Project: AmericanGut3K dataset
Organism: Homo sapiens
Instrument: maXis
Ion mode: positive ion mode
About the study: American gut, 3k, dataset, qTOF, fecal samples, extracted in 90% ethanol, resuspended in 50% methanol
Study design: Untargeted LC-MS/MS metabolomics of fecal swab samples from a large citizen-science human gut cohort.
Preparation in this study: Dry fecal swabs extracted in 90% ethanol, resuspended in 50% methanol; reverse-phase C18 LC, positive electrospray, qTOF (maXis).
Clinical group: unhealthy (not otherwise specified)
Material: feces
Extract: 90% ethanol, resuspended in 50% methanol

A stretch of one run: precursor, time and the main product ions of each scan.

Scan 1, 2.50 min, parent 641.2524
mz,intensity
371.226,100
133.086,23
372.229,18
89.060,15
156.011,13
271.032,13
177.111,11
373.237,3
221.139,3
283.171,2
134.088,2

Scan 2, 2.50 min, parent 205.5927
mz,intensity
183.078,100
161.065,56
139.052,34
163.025,16
181.038,15
189.044,13
126.043,9
148.056,9
145.017,8
164.029,6
165.032,5
174.074,5
162.060,4
113.036,4
161.014,4
183.144,4
117.042,3
107.950,3

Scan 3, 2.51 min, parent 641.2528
mz,intensity
371.227,100
133.085,26
372.231,21
89.060,16
271.031,16
156.010,13
177.112,10
221.136,3
283.178,3
273.028,2

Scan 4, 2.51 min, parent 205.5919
mz,intensity
183.077,100
161.065,96
163.027,29
145.017,28
189.042,28
139.051,28
181.036,21
126.042,10
85.066,6
174.070,6
183.023,6
162.066,5
158.005,5
119.001,5
132.055,5
148.057,5
196.081,5
113.040,5

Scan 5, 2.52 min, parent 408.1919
mz,intensity
408.192,100
349.182,52
350.186,11

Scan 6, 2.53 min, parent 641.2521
mz,intensity
371.228,100
133.085,30
89.059,22
177.109,16
372.229,16
156.009,11
271.030,10
327.201,5
373.223,4
625.294,3
221.139,3
371.308,3
134.061,3
273.020,2
134.083,2
602.028,2
157.012,2
178.124,2

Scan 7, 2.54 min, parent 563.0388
mz,intensity
481.263,100
293.016,62
482.268,16
292.977,8
295.012,7
481.190,4
294.012,4
483.265,4
291.114,4
116.070,3
293.926,3
311.025,3
464.341,3
156.013,3
117.070,3
334.040,3
351.182,3
442.091,3

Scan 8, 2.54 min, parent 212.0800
mz,intensity
212.080,100
183.078,20
139.052,13
189.048,6
161.063,6
117.041,6
125.984,5
89.060,5
146.000,5
120.025,4
163.025,4
190.065,4
201.084,4
148.054,4
177.044,4
102.948,3
149.942,3
115.083,3

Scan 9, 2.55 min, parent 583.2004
mz,intensity
583.199,100
463.245,16
481.259,9
483.265,5
464.255,4
482.265,2
419.220,2
281.095,2
156.074,2
183.027,2
581.167,1
142.868,1
142.938,1
135.117,1
199.097,1
375.195,1
115.072,1
218.109,1

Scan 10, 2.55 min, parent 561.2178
mz,intensity
481.261,100
482.267,20
293.013,13
483.252,7
272.905,4
239.079,4
249.102,4
259.025,4
188.986,4
294.012,4
338.945,4
559.108,4
482.145,3
112.037,3
192.889,3
198.109,3
349.074,3
93.070,3

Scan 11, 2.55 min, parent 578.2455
mz,intensity
481.262,100
482.262,21
497.231,9
251.080,6
277.098,5
483.279,5
463.247,5
495.248,4
233.066,3
135.096,3
493.020,3
453.206,2
289.174,2
211.055,2
290.015,2
480.151,2
481.173,2
353.045,2

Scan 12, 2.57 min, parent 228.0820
mz,intensity
199.085,100
181.075,47
209.072,14
200.091,9
180.067,7
182.079,6
201.097,3
155.060,3
153.057,3
199.124,3
135.074,2
154.063,2
167.035,2
